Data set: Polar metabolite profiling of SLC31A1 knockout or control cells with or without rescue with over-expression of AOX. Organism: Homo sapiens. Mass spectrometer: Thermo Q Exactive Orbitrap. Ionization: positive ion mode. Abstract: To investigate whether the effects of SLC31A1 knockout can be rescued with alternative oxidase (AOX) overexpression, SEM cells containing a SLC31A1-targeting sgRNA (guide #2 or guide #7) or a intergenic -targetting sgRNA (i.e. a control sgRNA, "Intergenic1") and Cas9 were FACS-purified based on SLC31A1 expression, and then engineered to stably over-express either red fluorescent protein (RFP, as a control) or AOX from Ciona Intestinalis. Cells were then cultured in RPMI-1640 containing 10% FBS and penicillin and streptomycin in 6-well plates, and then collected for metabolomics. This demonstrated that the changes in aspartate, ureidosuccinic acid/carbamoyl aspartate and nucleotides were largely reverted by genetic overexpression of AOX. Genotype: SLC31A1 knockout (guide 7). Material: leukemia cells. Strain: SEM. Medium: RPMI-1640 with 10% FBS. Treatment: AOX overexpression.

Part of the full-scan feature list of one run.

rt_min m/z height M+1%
1.61 392.254 1.7e5 -
1.61 87.063 1.6e5 -
1.61 470.068 1.6e5 -
1.61 87.509 1.6e5 -
1.61 84.283 1.6e5 -
1.61 89.840 1.6e5 -
1.61 740.554 1.6e5 -
1.61 764.551 1.5e5 -
1.61 308.279 1.4e5 -
1.61 886.624 1.4e5 -
1.61 237.112 1.4e5 -
1.61 78.173 1.4e5 -
1.61 678.465 1.3e5 -
1.61 89.618 1.3e5 -
1.61 449.349 1.3e5 -
1.61 90.290 1.2e5 -
1.61 92.956 1.2e5 -
1.61 125.000 1.2e5 -
1.61 322.294 1.2e5 -
1.61 692.517 1.1e5 -
1.61 79.840 1.1e5 -
1.61 86.950 1.1e5 -
1.61 82.951 1.1e5 -
1.61 293.175 9.7e4 -
1.61 82.955 9.6e4 -
1.61 306.125 9.5e4 -
1.61 92.844 9.2e4 -
1.61 417.335 9.1e4 -
1.61 85.842 8.9e4 -
1.61 369.350 8.6e4 -
1.61 219.195 8.5e4 -
1.61 338.342 8.3e4 -
1.61 664.526 8.2e4 -
1.61 313.321 7.7e4 -
1.61 92.620 7.5e4 -
1.61 240.143 7.4e4 -
1.61 702.504 7.2e4 -
1.61 78.502 6.0e4 -
1.61 90.401 5.8e4 -
1.63 864.639 3.0e5 40
